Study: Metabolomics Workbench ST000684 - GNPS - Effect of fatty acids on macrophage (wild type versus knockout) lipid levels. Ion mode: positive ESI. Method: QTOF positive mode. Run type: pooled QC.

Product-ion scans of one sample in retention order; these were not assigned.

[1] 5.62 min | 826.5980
| peak_mz | Height |
| :-: | :-: |
| 808.5843 | 100 |
| 768.5574 | 29 |
| 767.4653 | 60 |
| 756.5621 | 3 |
| 643.4695 | 51 |
| 626.5243 | 3 |
| 621.4918 | 5 |
| 184.0720 | 37 |

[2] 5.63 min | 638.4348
| peak_mz | Height |
| :-: | :-: |
| 638.4359 | 23 |
| 621.3116 | 100 |
| 565.2498 | 15 |
| 509.1880 | 23 |
| 453.1232 | 7 |
| 335.1750 | 5 |
| 279.1168 | 4 |
| 271.2053 | 3 |
| 223.0504 | 4 |
| 88.1121 | 5 |

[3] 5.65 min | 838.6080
| peak_mz | Height |
| :-: | :-: |
| 838.6102 | 23 |
| 780.5565 | 100 |
| 184.0730 | 12 |

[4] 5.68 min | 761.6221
| peak_mz | Height |
| :-: | :-: |
| 703.5753 | 100 |
| 184.0722 | 22 |

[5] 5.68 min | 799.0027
| peak_mz | Height |
| :-: | :-: |
| 799.0119 | 24 |
| 792.5479 | 6 |
| 781.5520 | 18 |
| 756.5339 | 6 |
| 524.2975 | 19 |
| 478.3269 | 18 |
| 391.2740 | 66 |
| 185.0740 | 11 |
| 184.0745 | 100 |
| 149.0201 | 5 |

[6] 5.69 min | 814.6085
| peak_mz | Height |
| :-: | :-: |
| 814.6057 | 23 |
| 756.5546 | 100 |
| 184.0726 | 13 |

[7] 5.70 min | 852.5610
| peak_mz | Height |
| :-: | :-: |
| 852.5537 | 100 |
| 834.6437 | 1 |
| 834.5937 | 7 |
| 794.5567 | 6 |
| 793.4726 | 10 |
| 780.5417 | 1 |
| 669.4786 | 10 |
| 647.4974 | 1 |
| 184.0715 | 3 |
| 146.9796 | 1 |

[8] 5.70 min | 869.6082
| peak_mz | Height |
| :-: | :-: |
| 810.4490 | 10 |
| 809.5351 | 9 |
| 803.5586 | 7 |
| 782.5541 | 100 |
| 781.5536 | 32 |
| 780.5568 | 20 |
| 780.5149 | 3 |
| 756.5630 | 3 |
| 719.4404 | 13 |
| 684.5804 | 3 |
| 184.0766 | 9 |
| 86.0710 | 8 |

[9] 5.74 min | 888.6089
| peak_mz | Height |
| :-: | :-: |
| 871.5754 | 6 |
| 830.5729 | 100 |
| 749.5170 | 2 |
| 628.5381 | 2 |
| 611.5425 | 16 |
| 184.0725 | 10 |

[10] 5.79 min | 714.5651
| peak_mz | Height |
| :-: | :-: |
| 704.5801 | 20 |
| 703.5756 | 100 |
| 667.4877 | 7 |
| 666.4849 | 34 |
| 573.4896 | 30 |
| 543.4916 | 3 |
| 542.4915 | 22 |
| 184.0728 | 35 |

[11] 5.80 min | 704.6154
| peak_mz | Height |
| :-: | :-: |
| 702.3317 | 6 |
| 686.5704 | 15 |
| 185.0757 | 46 |
| 184.0728 | 100 |
| 125.0000 | 8 |
| 86.0975 | 3 |

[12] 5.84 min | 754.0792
| peak_mz | Height |
| :-: | :-: |
| 746.4879 | 3 |
| 745.5711 | 3 |
| 745.4873 | 18 |
| 727.5740 | 3 |
| 726.5637 | 23 |
| 725.5598 | 100 |
| 708.5387 | 8 |
| 707.5357 | 16 |
| 706.5347 | 12 |
| 704.5859 | 14 |
| 704.5596 | 5 |
| 703.5773 | 74 |
| 667.4788 | 3 |
| 666.4875 | 31 |
| 621.4829 | 15 |
| 542.4949 | 16 |
| 502.3298 | 4 |
| 184.0723 | 65 |

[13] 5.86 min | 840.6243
| peak_mz | Height |
| :-: | :-: |
| 840.6237 | 19 |
| 782.5701 | 100 |
| 184.0724 | 11 |

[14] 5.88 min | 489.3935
| peak_mz | Height |
| :-: | :-: |
| 489.3930 | 100 |
| 471.4118 | 3 |
| 445.1784 | 3 |
| 429.3746 | 86 |
| 411.3723 | 5 |
| 401.3745 | 3 |
| 383.3624 | 3 |
| 373.3006 | 8 |
| 331.2624 | 5 |
| 303.2386 | 6 |
| 275.1951 | 3 |
| 191.1470 | 8 |
| 179.1041 | 2 |
| 177.0901 | 15 |
| 165.0939 | 4 |
| 149.1027 | 3 |
| 137.1009 | 3 |
| 131.0831 | 6 |

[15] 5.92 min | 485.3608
| peak_mz | Height |
| :-: | :-: |
| 485.3620 | 100 |
| 468.4263 | 4 |
| 467.3519 | 32 |
| 450.4463 | 2 |
| 445.3771 | 4 |
| 441.3661 | 10 |
| 425.3360 | 2 |
| 219.0665 | 5 |
| 175.0690 | 1 |
| 59.0646 | 3 |

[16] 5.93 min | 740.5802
| peak_mz | Height |
| :-: | :-: |
| 729.5952 | 4 |
| 681.5012 | 11 |
| 599.5022 | 100 |
| 557.5088 | 6 |
| 184.0726 | 35 |

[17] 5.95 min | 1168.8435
| peak_mz | Height |
| :-: | :-: |
| 1168.8346 | 100 |
| 854.5793 | 12 |
| 829.5566 | 9 |
| 828.5757 | 14 |
| 828.5411 | 13 |
| 806.5598 | 10 |
| 804.5803 | 6 |
| 804.5402 | 19 |
| 755.5477 | 5 |
| 754.5673 | 7 |
| 754.5424 | 13 |
| 752.5829 | 10 |
| 751.5746 | 50 |
| 729.6061 | 5 |
| 728.5755 | 7 |
| 727.5688 | 16 |
| 692.5272 | 6 |
| 692.4929 | 6 |

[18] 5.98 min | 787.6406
| peak_mz | Height |
| :-: | :-: |
| 787.6331 | 16 |
| 729.5867 | 100 |
| 727.5785 | 5 |
| 727.5526 | 2 |
| 711.5742 | 2 |
| 659.4416 | 2 |
| 604.4752 | 3 |
| 479.3375 | 3 |
| 472.2565 | 2 |
| 185.0756 | 3 |
| 184.0726 | 22 |

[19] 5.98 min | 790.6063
| peak_mz | Height |
| :-: | :-: |
| 790.6021 | 27 |
| 732.5549 | 100 |
| 404.3914 | 3 |
| 369.3523 | 8 |
| 184.0729 | 15 |

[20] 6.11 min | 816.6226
| peak_mz | Height |
| :-: | :-: |
| 816.6121 | 26 |
| 758.5707 | 100 |
| 184.0724 | 13 |

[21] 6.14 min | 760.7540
| peak_mz | Height |
| :-: | :-: |
| 758.1508 | 11 |
| 498.3469 | 2 |
| 497.3417 | 3 |
| 186.0768 | 35 |
| 185.0748 | 57 |
| 184.0719 | 100 |
| 124.9992 | 8 |
| 86.0971 | 3 |

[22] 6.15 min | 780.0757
| peak_mz | Height |
| :-: | :-: |
| 760.5800 | 35 |
| 759.5698 | 66 |
| 758.5686 | 41 |
| 721.4789 | 100 |
| 597.4853 | 77 |
| 575.5024 | 19 |
| 185.0751 | 4 |
| 184.0722 | 33 |
| 146.9805 | 8 |

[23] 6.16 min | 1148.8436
| peak_mz | Height |
| :-: | :-: |
| 1148.8389 | 25 |
| 782.5671 | 24 |
| 781.5548 | 55 |
| 780.5530 | 84 |
| 760.5870 | 2 |
| 759.5743 | 34 |
| 758.5702 | 100 |
| 721.4777 | 8 |
| 598.4883 | 2 |
| 597.4886 | 4 |
| 184.0722 | 9 |

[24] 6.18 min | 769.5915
| peak_mz | Height |
| :-: | :-: |
| 769.5875 | 68 |
| 759.5739 | 22 |
| 758.5701 | 100 |
| 722.4807 | 3 |
| 721.4819 | 15 |
| 598.4856 | 3 |
| 597.4852 | 13 |
| 575.5035 | 4 |
| 502.3298 | 2 |
| 184.0724 | 29 |

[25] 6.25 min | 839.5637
| peak_mz | Height |
| :-: | :-: |
| 836.8853 | 2 |
| 821.6409 | 2 |
| 808.5898 | 5 |
| 783.5753 | 95 |
| 782.5651 | 12 |
| 781.5882 | 3 |
| 654.5549 | 100 |
| 653.5529 | 9 |
| 579.5369 | 5 |
| 185.0765 | 4 |
| 184.0724 | 28 |

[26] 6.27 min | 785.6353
| peak_mz | Height |
| :-: | :-: |
| 783.0836 | 17 |
| 602.5239 | 3 |
| 523.3608 | 4 |
| 522.3576 | 3 |
| 185.0746 | 41 |
| 184.9608 | 4 |
| 184.0720 | 100 |
| 124.9997 | 10 |
| 86.0973 | 4 |

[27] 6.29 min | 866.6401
| peak_mz | Height |
| :-: | :-: |
| 866.6405 | 23 |
| 808.5865 | 100 |
| 184.0727 | 11 |

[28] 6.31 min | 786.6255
| peak_mz | Height |
| :-: | :-: |
| 784.0850 | 13 |
| 186.0776 | 31 |
| 185.0756 | 56 |
| 184.0728 | 100 |
| 124.9996 | 7 |
| 86.0969 | 3 |

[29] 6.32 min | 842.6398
| peak_mz | Height |
| :-: | :-: |
| 842.6391 | 21 |
| 785.5941 | 2 |
| 784.5872 | 100 |
| 184.0733 | 12 |

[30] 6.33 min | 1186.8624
| peak_mz | Height |
| :-: | :-: |
| 1186.8624 | 4 |
| 807.5797 | 3 |
| 806.5668 | 100 |
| 785.5943 | 3 |
| 784.5862 | 73 |
| 747.5002 | 7 |
| 623.5033 | 4 |
| 184.0720 | 5 |

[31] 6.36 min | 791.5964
| peak_mz | Height |
| :-: | :-: |
| 732.5289 | 3 |
| 650.5209 | 100 |
| 649.5169 | 7 |
| 608.5323 | 3 |
| 185.0769 | 9 |
| 184.0732 | 72 |

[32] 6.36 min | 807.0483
| peak_mz | Height |
| :-: | :-: |
| 804.9937 | 3 |
| 785.6028 | 2 |
| 785.5800 | 3 |
| 784.5922 | 20 |
| 771.4897 | 3 |
| 748.4990 | 100 |
| 747.4916 | 39 |
| 624.5059 | 78 |
| 623.5037 | 41 |
| 602.5244 | 12 |
| 601.5225 | 8 |
| 184.0732 | 62 |
| 146.9819 | 9 |

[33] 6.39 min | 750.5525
| peak_mz | Height |
| :-: | :-: |
| 750.5453 | 100 |
| 748.1615 | 1 |
| 609.5244 | 39 |
| 579.5339 | 15 |
| 565.5275 | 1 |
| 392.2884 | 1 |
| 391.2810 | 1 |
| 390.2772 | 1 |
| 387.2874 | 1 |
| 362.2813 | 1 |
| 361.2719 | 1 |
| 361.2556 | 1 |
| 360.2633 | 2 |
| 359.2518 | 1 |
| 327.2962 | 1 |
| 307.2999 | 1 |
| 184.0727 | 8 |

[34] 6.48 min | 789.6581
| peak_mz | Height |
| :-: | :-: |
| 785.5624 | 4 |
| 784.5903 | 6 |
| 773.5917 | 3 |
| 772.5822 | 3 |
| 732.6304 | 4 |
| 731.6078 | 100 |
| 731.5022 | 23 |
| 730.4899 | 39 |
| 729.4730 | 4 |
| 648.4988 | 4 |
| 607.5042 | 8 |
| 606.5004 | 8 |
| 605.5496 | 21 |
| 604.5400 | 17 |
| 603.5332 | 3 |
| 185.0733 | 2 |
| 184.0737 | 34 |

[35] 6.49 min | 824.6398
| peak_mz | Height |
| :-: | :-: |
| 766.5759 | 100 |
| 186.0784 | 3 |
| 185.0767 | 8 |
| 184.0730 | 51 |

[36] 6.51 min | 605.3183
| peak_mz | Height |
| :-: | :-: |
| 605.3160 | 100 |
| 575.3046 | 36 |
| 441.2917 | 1 |
| 347.1728 | 1 |
| 117.0101 | 5 |

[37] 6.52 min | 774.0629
| peak_mz | Height |
| :-: | :-: |
| 769.5945 | 2 |
| 768.5873 | 2 |
| 766.5800 | 3 |
| 761.5970 | 5 |
| 760.5873 | 2 |
| 633.5239 | 4 |
| 390.2747 | 8 |
| 387.2952 | 2 |
| 385.2744 | 15 |
| 186.0752 | 6 |
| 185.0763 | 19 |
| 184.0728 | 100 |

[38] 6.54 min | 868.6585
| peak_mz | Height |
| :-: | :-: |
| 868.6561 | 26 |
| 810.6014 | 100 |
| 184.0733 | 10 |

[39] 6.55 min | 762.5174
| peak_mz | Height |
| :-: | :-: |
| 760.1593 | 15 |
| 498.3466 | 3 |
| 497.3451 | 3 |
| 186.0773 | 36 |
| 185.0755 | 59 |
| 184.0729 | 100 |
| 125.0001 | 7 |
| 86.0975 | 3 |

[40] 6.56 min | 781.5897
| peak_mz | Height |
| :-: | :-: |
| 781.5895 | 100 |
| 762.5915 | 3 |
| 761.5939 | 5 |
| 760.6185 | 1 |
| 760.5874 | 6 |
| 723.5179 | 1 |
| 723.4886 | 3 |
| 640.5425 | 2 |
| 599.4953 | 5 |
| 598.5288 | 1 |
| 579.5576 | 1 |
| 577.5214 | 1 |
| 577.4987 | 1 |
| 504.3438 | 1 |
| 494.3654 | 1 |
| 185.0750 | 2 |
| 184.0723 | 15 |

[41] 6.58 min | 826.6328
| peak_mz | Height |
| :-: | :-: |
| 826.6312 | 79 |
| 768.5938 | 100 |
| 766.5897 | 14 |
| 641.5738 | 3 |
| 627.5406 | 4 |
| 602.4952 | 4 |
| 577.5317 | 2 |
| 185.0792 | 2 |
| 184.0739 | 24 |

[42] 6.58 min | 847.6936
| peak_mz | Height |
| :-: | :-: |
| 760.5848 | 100 |
| 184.0729 | 12 |

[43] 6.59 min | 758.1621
| peak_mz | Height |
| :-: | :-: |
| 756.2031 | 3 |
| 740.6140 | 6 |
| 185.0757 | 21 |
| 184.0726 | 100 |
| 124.9990 | 3 |

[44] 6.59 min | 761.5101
| peak_mz | Height |
| :-: | :-: |
| 759.1609 | 24 |
| 578.5222 | 3 |
| 505.3459 | 2 |
| 497.3435 | 6 |
| 496.3409 | 4 |
| 185.0742 | 40 |
| 184.9601 | 6 |
| 184.8563 | 6 |
| 184.0720 | 100 |
| 124.9993 | 10 |
| 86.0972 | 4 |

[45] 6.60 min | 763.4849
| peak_mz | Height |
| :-: | :-: |
| 761.1610 | 5 |
| 760.5910 | 3 |
| 187.0800 | 6 |
| 186.0772 | 39 |
| 185.0756 | 51 |
| 184.0725 | 100 |
| 124.9986 | 3 |

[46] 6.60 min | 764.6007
| peak_mz | Height |
| :-: | :-: |
| 764.5955 | 100 |
| 762.1592 | 1 |
| 580.5397 | 1 |
| 579.5346 | 29 |
| 187.0799 | 1 |
| 186.0768 | 5 |
| 185.0757 | 6 |
| 184.0726 | 11 |

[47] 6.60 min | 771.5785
| peak_mz | Height |
| :-: | :-: |
| 769.1440 | 2 |
| 761.5865 | 14 |
| 760.5851 | 42 |
| 723.4910 | 6 |
| 599.5016 | 5 |
| 185.0757 | 18 |
| 184.0727 | 100 |
| 124.9996 | 2 |

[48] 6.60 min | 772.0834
| peak_mz | Height |
| :-: | :-: |
| 762.5878 | 10 |
| 761.5870 | 50 |
| 760.5875 | 47 |
| 724.4911 | 9 |
| 723.4921 | 8 |
| 600.5072 | 6 |
| 599.5029 | 6 |
| 186.0778 | 5 |
| 185.0759 | 17 |
| 184.0726 | 100 |
| 124.9992 | 3 |

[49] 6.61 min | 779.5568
| peak_mz | Height |
| :-: | :-: |
| 761.5693 | 7 |
| 760.5920 | 24 |
| 739.4717 | 12 |
| 720.5260 | 100 |
| 666.2910 | 13 |
| 651.9474 | 12 |
| 651.4581 | 7 |
| 651.4321 | 8 |
| 638.9252 | 9 |
| 610.5175 | 8 |
| 596.5403 | 65 |
| 578.5400 | 7 |
| 577.5137 | 16 |
| 505.3482 | 7 |
| 504.3466 | 61 |
| 479.3232 | 7 |
| 478.3240 | 42 |
| 184.0712 | 27 |

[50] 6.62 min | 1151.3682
| peak_mz | Height |
| :-: | :-: |
| 1151.3702 | 21 |
| 783.5726 | 23 |
| 782.5648 | 100 |
| 779.6039 | 2 |
| 761.5921 | 23 |
| 760.5863 | 72 |
| 723.5115 | 2 |
| 723.4845 | 4 |
| 184.0723 | 5 |

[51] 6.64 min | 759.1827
| peak_mz | Height |
| :-: | :-: |
| 741.6183 | 3 |
| 186.0769 | 8 |
| 185.0760 | 24 |
| 184.0727 | 100 |
| 124.9987 | 2 |

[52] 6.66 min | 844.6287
| peak_mz | Height |
| :-: | :-: |
| 786.6031 | 100 |
| 184.0730 | 12 |

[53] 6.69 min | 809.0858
| peak_mz | Height |
| :-: | :-: |
| 809.0817 | 3 |
| 807.0688 | 3 |
| 791.6450 | 3 |
| 788.6119 | 4 |
| 787.5956 | 3 |
| 786.6007 | 44 |
| 773.5121 | 6 |
| 750.5152 | 61 |
| 749.5121 | 21 |
| 649.5129 | 4 |
| 626.5177 | 38 |
| 625.5157 | 17 |
| 604.5352 | 10 |
| 603.5320 | 4 |
| 579.5358 | 4 |
| 185.0746 | 2 |
| 184.0730 | 100 |
| 146.9812 | 6 |

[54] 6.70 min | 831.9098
| peak_mz | Height |
| :-: | :-: |
| 829.9208 | 5 |
| 811.5995 | 6 |
| 810.6075 | 6 |
| 773.5108 | 100 |
| 649.5170 | 88 |
| 627.5380 | 8 |
| 184.0723 | 6 |
| 146.9797 | 3 |

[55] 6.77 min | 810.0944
| peak_mz | Height |
| :-: | :-: |
| 808.0174 | 19 |
| 627.5313 | 3 |
| 526.3317 | 3 |
| 524.3729 | 8 |
| 506.3587 | 3 |
| 185.0748 | 2 |
| 184.9618 | 4 |
| 184.0729 | 100 |
| 125.0001 | 8 |
| 86.0976 | 4 |

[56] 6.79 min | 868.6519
| peak_mz | Height |
| :-: | :-: |
| 868.6547 | 25 |
| 810.6043 | 100 |
| 184.0726 | 11 |

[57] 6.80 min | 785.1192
| peak_mz | Height |
| :-: | :-: |
| 186.0774 | 5 |
| 185.0753 | 14 |
| 184.0727 | 100 |
| 125.0017 | 3 |

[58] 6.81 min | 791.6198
| peak_mz | Height |
| :-: | :-: |
| 791.6168 | 100 |
| 786.6111 | 2 |
| 774.6004 | 2 |
| 651.5356 | 47 |
| 606.5549 | 10 |
| 605.5502 | 1 |
| 187.0801 | 1 |
| 186.0772 | 4 |
| 185.0769 | 3 |
| 184.0729 | 7 |

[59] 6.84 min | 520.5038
| peak_mz | Height |
| :-: | :-: |
| 520.5072 | 100 |
| 518.8627 | 2 |
| 503.3143 | 2 |
| 502.5040 | 3 |
| 502.4897 | 5 |
| 490.5295 | 2 |
| 490.5042 | 2 |
| 490.4944 | 5 |
| 430.3852 | 2 |
| 282.2776 | 9 |
| 264.2689 | 54 |
| 254.2531 | 2 |
| 252.2684 | 7 |
| 247.2421 | 2 |
| 236.2335 | 10 |

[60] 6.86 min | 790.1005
| peak_mz | Height |
| :-: | :-: |
| 790.0896 | 5 |
| 787.6058 | 12 |
| 786.6005 | 9 |
| 775.6041 | 4 |
| 774.6024 | 3 |
| 747.4931 | 18 |
| 731.5153 | 3 |
| 649.5199 | 37 |
| 627.5344 | 5 |
| 605.5493 | 100 |
| 187.0788 | 3 |
| 186.0770 | 20 |
| 185.0757 | 25 |
| 184.0724 | 62 |
| 164.0064 | 3 |
